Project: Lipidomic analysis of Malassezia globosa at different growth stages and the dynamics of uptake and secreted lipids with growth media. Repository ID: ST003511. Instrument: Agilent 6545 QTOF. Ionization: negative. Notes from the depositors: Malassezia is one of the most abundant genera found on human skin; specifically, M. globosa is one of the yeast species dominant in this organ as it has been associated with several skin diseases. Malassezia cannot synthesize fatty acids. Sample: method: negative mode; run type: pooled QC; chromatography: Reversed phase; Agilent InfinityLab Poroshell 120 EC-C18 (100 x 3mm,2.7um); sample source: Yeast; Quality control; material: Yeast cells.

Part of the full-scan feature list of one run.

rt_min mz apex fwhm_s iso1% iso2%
9.76 203.016 4.9e3 219 - -
9.92 686.539 5.6e4 4 45 12
10.08 712.555 3.2e4 4 52 15
10.14 645.512 1.1e4 4 44 12
10.35 671.528 9.4e3 4 48 11
10.54 857.190 6.9e3 4 77 61
10.86 944.209 3.7e3 5 - -
10.86 945.207 8.5e3 4 - -
10.86 313.079 4.8e3 4 - -
10.86 165.041 3.8e3 4 - -
10.87 946.207 9.3e3 4 67 38
10.87 239.060 1.6e4 4 19 14
10.87 223.029 6.5e3 4 - -
10.87 973.220 3.8e3 4 97 73
11.11 1033.988 7.8e4 72 - -
11.34 714.570 5.6e3 5 57 -
11.70 545.349 3.5e3 6 - -
11.71 653.517 5.9e3 5 43 -
11.84 729.618 7.9e3 9 54 -
11.88 931.209 8.3e3 5 73 54
11.94 670.544 4.9e3 5 43 14
12.12 1018.229 4.1e3 4 - -
12.12 1019.226 9.7e3 4 93 96
12.13 313.079 1.1e4 4 25 15
12.13 239.060 7.9e3 3 21 16
12.13 165.041 7.3e3 3 14 13
12.13 223.029 4.5e3 3 - -
12.13 1047.238 3.6e3 4 81 79
12.14 1022.226 4.2e3 4 56 25
12.30 119.036 4.6e3 15 - -
12.61 675.523 4.0e3 5 54 17
12.76 629.518 3.8e4 5 42 12
12.92 655.533 2.8e4 5 42 11
13.06 1175.780 9.1e3 6 83 44
13.09 205.014 6.3e3 146 - -
13.25 1005.229 7.8e3 4 92 68
13.25 1004.230 3.6e3 5 - -
13.33 157.015 3.4e3 48 - -
13.36 1092.247 3.9e3 5 - -
13.36 223.029 4.1e3 4 - -
13.37 165.041 1.4e4 3 14 12
13.37 1093.245 1.0e4 4 94 81
13.37 239.060 7.2e3 4 22 11
13.37 1121.257 4.1e3 4 95 68
13.37 803.107 3.9e3 7 80 79
13.38 313.080 7.1e3 4 - -
13.73 743.141 4.8e3 4 63 -
13.88 1027.869 7.6e3 5 77 32
14.36 657.549 4.9e3 5 - -
14.45 581.529 7.6e3 5 39 -
14.54 313.079 5.3e3 5 - -
14.54 223.029 8.9e3 4 23 16
14.54 1079.249 8.0e3 5 91 83
14.54 1166.267 4.1e3 5 - -
14.55 239.060 1.8e4 4 19 12
14.55 165.041 1.4e4 4 14 -
14.55 1167.264 1.2e4 5 101 88
14.55 1125.269 4.7e3 4 79 70
14.55 1195.276 4.4e3 4 88 74
15.14 158.012 1.1e4 417 - -
15.14 131.014 8.9e3 127 - -
15.16 130.017 7.2e3 100 - -
15.17 159.009 1.5e4 523 - -
15.29 204.018 5.3e3 33 - -
15.35 175.003 4.5e3 29 - -
15.45 130.996 9.5e3 189 - -
15.66 165.041 7.4e3 5 - -
15.66 1240.285 4.3e3 5 - -
15.66 239.060 1.8e4 4 18 12
15.66 313.079 7.6e3 4 26 19
15.66 1269.294 3.6e3 5 98 85
15.66 1199.289 3.4e3 4 100 91
15.67 1241.283 1.1e4 5 107 103
15.67 223.029 9.8e3 4 16 12
15.75 1153.266 8.4e3 5 103 87
15.87 130.000 5.6e3 27 - -
15.97 1033.988 7.4e4 93 - -
16.10 609.560 6.7e3 6 50 16
16.17 514.326 5.3e3 207 - -
16.51 529.465 5.9e3 6 - -
16.52 485.317 3.5e3 12 - -
16.52 1056.047 3.5e3 6 87 50
16.54 1217.136 5.4e3 6 100 -
16.55 1219.135 6.6e3 6 84 47
16.64 727.502 5.7e3 6 51 -
16.64 657.514 4.3e3 6 48 17
16.68 165.041 1.6e4 4 - -
16.68 313.079 1.5e4 4 31 18
16.68 1314.305 4.3e3 4 - -
16.68 149.009 3.7e3 4 - -
16.68 239.060 1.9e4 5 18 15
16.68 1315.302 1.2e4 4 116 103
16.68 223.029 9.2e3 5 24 15
16.68 1273.309 4.4e3 4 97 88
16.76 515.323 7.2e3 223 - -
16.87 1227.285 8.6e3 5 105 97
16.87 1226.287 3.5e3 5 - -
17.08 1085.131 4.1e3 6 104 -
17.51 1086.131 4.7e3 4 100 58
17.52 1085.131 4.1e3 4 - -
17.60 166.042 3.4e3 4 - -
17.61 223.029 9.0e3 5 21 12
17.61 1393.320 5.1e3 5 75 31
17.62 239.060 1.5e4 5 19 17
17.62 1389.321 1.0e4 4 110 103
17.62 1388.323 3.9e3 4 - -
17.62 149.009 3.7e3 5 16 -
17.62 313.079 1.2e4 4 33 19
17.63 165.041 2.0e4 4 - -
17.63 1392.321 8.4e3 5 - -
17.63 637.592 4.0e3 7 49 -
17.88 1301.305 8.2e3 5 121 108
18.12 754.536 7.0e3 5 - -
18.13 755.534 1.6e4 5 40 13
18.13 685.546 1.1e4 6 46 15
18.13 684.549 3.5e3 5 - -
18.46 165.041 2.0e4 5 15 10
18.46 1463.341 9.1e3 4 126 -
18.46 1421.347 3.6e3 4 115 -
18.46 239.060 2.5e4 5 20 14
18.46 313.079 1.1e4 5 - -
18.46 149.009 4.3e3 4 18 -
18.47 223.029 1.4e4 4 18 -
18.47 1218.137 3.8e3 6 103 69
18.47 314.080 3.9e3 4 - -
18.52 489.314 3.7e3 124 - -
18.52 461.311 3.5e3 59 35 -
18.78 1375.323 1.1e4 4 115 -
18.78 1374.325 4.0e3 4 - -
18.94 1011.874 3.9e3 7 69 28
19.03 1220.134 4.8e3 7 82 42
19.06 1217.136 6.6e3 6 99 -
19.22 1496.367 3.5e3 4 103 88
19.23 239.060 2.3e4 5 25 11
19.23 165.041 1.7e4 4 13 -
19.23 223.029 1.2e4 4 21 14
19.23 313.080 1.1e4 4 28 -
19.23 1537.360 6.7e3 5 131 -
19.40 1157.169 7.6e3 6 106 109
19.48 713.578 7.2e3 7 46 17
19.50 782.568 4.6e3 5 - -
19.51 783.565 9.6e3 5 50 19
19.59 461.311 3.8e3 47 - -
19.61 1449.342 6.5e3 4 123 -
19.92 165.041 1.2e4 4 15 9
19.92 223.029 9.5e3 4 19 12
19.92 1611.379 6.2e3 4 123 -
19.92 149.009 3.5e3 4 - -
19.93 239.060 1.6e4 4 21 14
19.93 313.079 1.2e4 4 30 23
19.94 1571.386 3.7e3 4 58 54
20.35 1523.361 5.4e3 4 129 -
20.44 325.185 4.8e3 117 - -
20.56 1685.397 7.0e3 4 130 -
20.56 165.041 1.5e4 4 - -
20.57 239.060 1.4e4 4 23 14
20.57 223.029 7.5e3 5 - -
20.57 473.313 3.9e3 11 31 -
20.58 313.079 1.0e4 4 - -
21.02 1597.380 5.9e3 4 132 -
21.14 239.060 1.5e4 4 21 11
21.14 223.029 7.7e3 5 25 19
21.15 1759.415 4.2e3 4 155 -
21.15 165.041 1.1e4 5 17 12
21.15 313.079 8.8e3 4 26 19
21.17 311.170 3.6e3 101 - -
21.23 515.323 3.9e3 41 - -
21.36 657.395 7.7e3 3 51 12
21.36 429.269 4.6e3 3 31 -
21.36 204.997 4.2e3 8 - -
21.37 457.300 7.4e3 4 25 -
21.39 473.313 4.1e3 11 - -
21.57 339.201 3.4e3 39 - -
21.62 1671.399 6.1e3 4 129 -
21.68 239.060 1.3e4 5 22 17
21.68 165.041 9.7e3 4 - -
21.68 313.079 7.6e3 4 27 17
21.68 223.029 6.7e3 5 26 -
21.68 1833.434 3.8e3 4 144 -
21.81 515.323 3.8e3 37 - -
21.91 489.314 3.6e3 36 25 -
22.04 473.314 5.1e3 13 36 -
22.05 459.315 4.7e3 6 - -
22.06 762.602 3.4e3 6 - -
22.06 657.395 2.0e4 5 - -
22.06 429.269 8.9e3 5 25 -
22.06 219.049 4.9e3 5 - -
22.06 565.380 4.2e3 6 43 22
22.06 445.319 3.7e3 7 - -
22.07 457.300 1.7e4 5 25 -
22.07 417.323 4.7e3 7 36 14
22.07 204.997 5.3e3 7 - -
22.07 456.303 4.1e3 5 - -
22.08 658.398 9.9e3 5 - -
22.08 761.600 5.7e3 5 - -
22.16 313.079 6.4e3 5 - -
22.17 239.060 1.1e4 4 24 14
22.17 223.029 6.7e3 5 18 -
22.17 1911.454 4.0e3 4 70 49
22.18 1745.420 5.8e3 4 142 -
22.18 165.041 9.3e3 5 18 -
22.52 488.313 1.4e4 29 - -
22.59 515.323 3.6e3 27 - -
22.62 489.314 3.8e3 26 - -
22.67 239.060 1.2e4 6 20 15
22.68 313.079 8.2e3 6 29 19
22.68 223.029 8.2e3 8 25 15
22.68 165.041 1.2e4 7 11 -
22.69 219.049 5.7e3 8 - -
22.69 456.303 3.7e3 7 - -
22.69 1819.438 9.2e3 3 135 -
22.69 297.048 3.6e3 5 - -
22.69 445.318 3.5e3 11 - -
22.70 429.269 8.7e3 6 - -
22.70 761.600 8.6e3 7 50 30
22.70 204.997 6.3e3 8 - -
22.70 417.323 5.2e3 11 - -
22.70 291.051 4.0e3 6 16 -
22.70 1792.442 3.5e3 4 115 -
22.71 657.395 1.9e4 7 47 -
22.71 457.300 1.5e4 7 26 -
22.71 565.380 4.1e3 8 - -
22.71 218.053 3.4e3 9 - -
22.77 459.315 5.1e3 10 - -
22.90 115.920 4.5e3 12 - -
23.05 239.060 8.5e3 4 23 15
23.05 165.041 7.0e3 4 14 13
23.05 313.079 4.6e3 5 30 -
23.06 223.029 4.3e3 5 - -
23.07 515.323 3.4e3 28 - -
23.08 486.313 2.1e4 30 - -
23.17 487.310 4.0e4 32 - -
23.25 458.311 3.4e3 2 - -
23.26 204.997 6.1e3 9 - -
23.26 445.319 3.7e3 11 - -
23.26 501.363 3.5e3 9 39 18
23.28 429.269 9.4e3 7 - -
23.28 762.603 6.6e3 7 - -
23.28 291.051 6.3e3 6 - -
23.28 290.055 5.1e3 5 - -
23.28 204.000 3.8e3 9 - -
23.28 191.000 3.5e3 3 - -
23.28 417.323 5.0e3 12 - -
23.28 165.041 4.4e3 6 - -
23.29 457.300 1.5e4 7 - -
23.29 761.600 8.4e3 8 - -
23.29 219.049 7.7e3 7 - -
23.29 565.381 5.2e3 7 45 -
23.29 456.303 4.7e3 6 - -
23.29 218.053 3.8e3 6 - -
23.30 145.049 3.4e3 5 - -
23.30 458.305 4.1e3 5 - -
23.31 657.395 2.0e4 8 47 -
23.33 459.315 6.2e3 10 - -
23.44 165.041 5.6e3 5 16 -
23.44 1753.410 3.9e3 5 - -
23.44 1750.412 3.6e3 6 136 -
23.45 239.060 7.1e3 5 28 -
23.45 313.079 4.2e3 5 - -
23.46 223.029 5.2e3 5 - -
23.72 515.323 3.4e3 22 - -
23.79 204.997 6.5e3 11 - -
23.79 145.049 3.9e3 8 - -
23.79 204.001 3.4e3 10 - -
23.80 223.029 1.3e4 6 - -
23.80 291.052 6.5e3 7 10 -
23.80 218.053 4.4e3 6 - -
23.81 239.060 2.0e4 4 24 16
23.81 313.079 1.4e4 4 24 17
23.81 165.041 1.7e4 4 19 11
23.81 457.300 1.2e4 8 29 -
23.81 219.049 1.1e4 7 8 -
23.81 565.380 4.8e3 10 - -
23.82 429.268 8.3e3 7 25 -
23.82 144.052 3.7e3 2 - -
23.83 657.395 1.6e4 10 - -
23.83 761.600 1.1e4 9 56 -
23.83 290.055 4.7e3 6 - -
23.85 763.602 3.5e3 9 - -
23.86 1824.432 1.5e4 4 129 -
23.86 371.067 3.4e3 6 - -
23.87 658.398 7.8e3 11 - -
23.87 1823.431 7.4e3 4 - -
23.87 297.048 5.2e3 8 34 40
24.15 458.317 3.6e3 7 - -
24.17 429.268 6.1e3 12 31 -
24.17 371.067 5.2e3 5 33 -
24.17 1897.450 1.4e4 3 - -
24.17 297.048 8.2e3 6 25 25
24.17 218.053 7.7e3 5 - -
24.18 1898.452 2.7e4 3 135 -
24.18 191.001 4.7e3 6 - -
24.18 304.051 3.6e3 4 - -
24.19 219.049 1.4e4 5 - -
24.19 291.051 9.3e3 6 - -
24.19 290.055 7.5e3 5 - -
24.19 145.049 5.4e3 6 - -
24.20 457.300 9.9e3 13 33 -
24.23 658.398 8.6e3 26 - -
24.24 165.041 1.4e4 4 19 11
24.25 239.060 1.5e4 4 24 15
24.25 313.079 1.1e4 3 - -
24.28 460.317 3.4e3 11 - -
24.30 417.323 5.0e3 25 - -
24.30 657.395 1.8e4 26 - -
24.31 488.313 9.5e3 11 - -
24.32 486.313 1.4e4 11 - -
24.32 473.313 6.4e3 56 37 16
24.33 459.315 6.3e3 12 - -
24.33 458.314 4.1e3 12 - -
24.37 1972.470 1.8e4 4 132 -
24.37 1971.469 8.1e3 4 - -
24.39 763.602 3.4e3 19 - -
24.41 219.049 1.5e4 5 - -
24.41 291.051 1.2e4 5 13 5
24.41 218.053 8.6e3 5 - -
24.42 191.001 6.7e3 3 - -
24.42 204.997 7.9e3 63 - -
24.42 318.104 3.6e3 3 - -
24.44 761.600 1.0e4 28 59 -
24.47 313.079 1.0e4 4 34 17
24.48 445.318 3.8e3 49 46 -
24.50 371.067 5.5e3 5 41 -
24.51 486.314 9.9e3 7 - -
24.52 487.310 2.0e4 7 - -
24.55 239.060 1.7e4 20 - -
24.55 165.041 1.4e4 17 16 -
24.56 305.048 4.4e3 5 - -
24.56 452.296 3.7e3 33 - -
24.57 290.055 1.0e4 5 - -
24.57 204.001 4.2e3 30 - -
24.57 130.996 1.4e4 131 - -
24.58 451.293 9.7e3 40 - -
24.58 130.000 7.3e3 7 - -
24.58 191.000 5.2e3 17 - -
24.59 304.051 4.2e3 12 - -
24.60 729.618 4.6e3 49 - -
24.61 297.048 9.1e3 12 27 17
24.61 223.029 1.7e4 20 23 -
24.64 487.310 1.4e4 5 34 15
24.64 486.314 6.9e3 5 - -
24.64 565.380 6.2e3 39 52 -
24.64 293.179 4.1e3 46 - -
24.66 240.061 4.1e3 6 - -
24.66 453.290 4.0e3 51 - -
24.66 149.009 3.8e3 3 16 -
24.68 113.003 3.5e3 2 - -
24.68 291.051 1.4e4 4 - -
24.68 145.049 6.0e3 18 - -
24.68 105.017 4.6e3 4 - -
24.69 144.052 3.6e3 8 - -
24.73 487.310 8.8e3 3 34 -
24.73 486.313 4.6e3 4 - -
24.74 746.615 3.9e3 53 - -
24.79 131.014 5.5e3 26 - -
24.82 745.612 6.4e3 74 - -
24.82 487.311 5.6e3 3 - -
24.92 158.012 4.0e3 58 - -
24.93 277.055 4.2e3 4 - -
25.20 205.053 1.2e4 99 - -
25.41 204.056 4.0e3 28 - -
25.54 1033.988 1.3e5 148 21 -
25.61 1035.993 4.4e3 35 - -
26.34 112.986 1.2e4 131 - -
26.81 459.315 4.0e3 7 - -
26.88 473.313 4.4e3 33 - -
26.90 132.923 5.4e3 26 - -
26.93 115.921 6.6e3 28 - -
26.97 485.317 4.9e3 17 - -
26.98 486.313 3.2e4 18 - -
26.98 488.313 2.0e4 19 - -
27.00 487.310 7.2e4 18 - -
27.02 489.315 5.9e3 21 - -
27.08 460.314 5.3e3 17 - -
27.11 514.326 5.0e3 19 - -
27.12 515.323 7.3e3 17 - -
27.13 461.311 9.4e3 18 - -
27.19 104.997 5.5e3 26 - -
27.26 130.017 5.1e3 21 - -
27.27 205.014 3.9e3 28 - -
27.34 203.016 3.5e3 23 - -
27.35 159.009 9.8e3 33 - -
27.35 131.014 6.6e3 36 - -
27.38 158.012 8.1e3 31 - -
27.46 133.009 5.8e3 50 - -
27.54 132.013 4.6e3 44 - -
27.98 125.900 3.7e3 54 - -
28.66 968.006 4.3e3 106 - -
28.82 135.005 4.2e3 21 - -
28.96 1033.988 7.8e4 106 - -
